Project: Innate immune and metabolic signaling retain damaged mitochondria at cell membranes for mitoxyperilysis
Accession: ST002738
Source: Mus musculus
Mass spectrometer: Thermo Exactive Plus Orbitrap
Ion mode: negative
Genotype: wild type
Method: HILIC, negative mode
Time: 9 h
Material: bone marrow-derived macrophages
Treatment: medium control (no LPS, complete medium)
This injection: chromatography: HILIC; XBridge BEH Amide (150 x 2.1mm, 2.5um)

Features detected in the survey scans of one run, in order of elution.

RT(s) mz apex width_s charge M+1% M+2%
1253 895.8384 6.5e4 10 - - -
1253 308.0722 6.0e4 97 - - -
1253 700.9049 5.5e4 20 - - -
1253 686.5681 5.0e4 22 - - -
1253 246.0171 4.4e4 97 - - -
1253 242.1145 4.3e4 40 - - -
1253 807.9517 3.8e4 37 - - -
1253 457.2465 3.7e4 32 - - -
1255 782.2740 8.4e5 15 2 65 -
1255 808.2757 3.2e5 15 1 26 -
1255 722.7437 1.5e5 12 2 61 -
1255 810.9607 1.4e5 12 1 42 -
1255 896.3050 1.2e5 12 3 148 -
1255 854.6317 1.1e5 10 3 109 -
1255 484.1668 9.6e4 15 2 41 -
1255 701.7384 9.5e4 12 2 68 -
1255 800.2620 9.3e4 12 2 63 -
1255 433.6432 8.6e4 12 - - -
1255 147.0299 8.3e4 97 - - -
1255 831.2613 6.8e4 10 2 67 -
1255 160.0616 6.5e4 15 - - -
1255 373.6223 5.7e4 15 - - -
1255 403.6328 4.8e4 15 - - -
1255 842.0434 4.6e4 15 - - -
1255 748.2556 4.3e4 17 - - -
1255 852.7972 4.1e4 15 - - -
1255 742.7393 3.8e4 10 - - -
1258 567.7024 4.4e5 10 2 41 -
1258 868.3090 9.0e4 10 - - -
1258 823.6240 7.1e4 12 3 113 -
1258 878.6548 4.6e4 17 3 148 -
1260 647.7219 8.2e5 12 2 53 -
1260 259.1410 4.9e5 12 1 9 -
1260 883.8139 1.1e5 12 2 80 -
1260 539.6880 1.0e5 12 2 39 -
1260 760.2587 9.2e4 12 3 108 -
1260 474.1701 5.9e4 15 - - -
1260 794.8959 5.1e4 10 2 79 -
1260 794.2753 4.3e4 10 - - -
1263 172.9580 5.0e5 62 - - -
